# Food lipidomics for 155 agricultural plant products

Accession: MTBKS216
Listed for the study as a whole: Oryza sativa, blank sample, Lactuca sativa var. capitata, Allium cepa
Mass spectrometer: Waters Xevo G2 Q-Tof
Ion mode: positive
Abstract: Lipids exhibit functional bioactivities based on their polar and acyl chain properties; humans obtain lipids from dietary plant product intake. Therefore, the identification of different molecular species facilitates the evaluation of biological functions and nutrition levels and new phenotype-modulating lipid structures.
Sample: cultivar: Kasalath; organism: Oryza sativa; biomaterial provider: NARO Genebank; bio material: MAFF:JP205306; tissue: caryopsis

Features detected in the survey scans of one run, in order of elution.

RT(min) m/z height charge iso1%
1.66 199.1316 6.6e2 - -
1.67 288.1812 1.2e3 - -
1.67 246.1706 8.8e2 - -
1.67 391.2826 8.8e2 - -
1.67 101.0611 6.3e2 - -
1.68 243.1208 1.0e3 - -
1.68 223.1323 9.7e2 - -
1.68 195.1324 7.5e2 - -
1.68 241.1404 7.0e2 - -
1.68 195.1381 1.0e3 - -
1.68 403.2354 8.2e2 - -
1.68 609.2322 7.1e2 - -
1.69 267.1227 9.3e2 - -
1.69 197.1152 9.3e2 - -
1.69 614.4748 6.5e2 - -
1.70 260.1457 1.0e3 - -
1.70 237.1463 8.6e2 - -
1.70 274.1644 6.9e2 - -
1.70 251.1268 6.4e2 - -
1.70 285.1686 6.0e2 - -
1.71 211.0954 8.0e2 - -
1.71 251.1851 7.8e2 - -
1.71 262.1633 7.8e2 - -
1.71 139.0430 6.1e2 - -
1.72 370.3365 9.1e2 - -
1.73 500.2785 1.4e3 - -
1.73 167.1049 1.1e3 - -
1.73 171.1498 1.1e3 - -
1.73 253.1406 8.9e2 - -
1.73 313.2369 6.5e2 - -
1.74 538.3500 1.2e3 - -
1.74 209.1154 1.1e3 - -
1.75 197.1200 1.1e3 - -
1.75 312.3044 9.9e2 - -
1.75 269.1743 9.9e2 - -
1.75 199.1711 8.3e2 - -
1.75 244.1576 6.6e2 - -
1.77 213.1493 7.8e2 - -
1.79 289.2368 1.1e3 - -
1.79 260.1513 1.0e3 - -
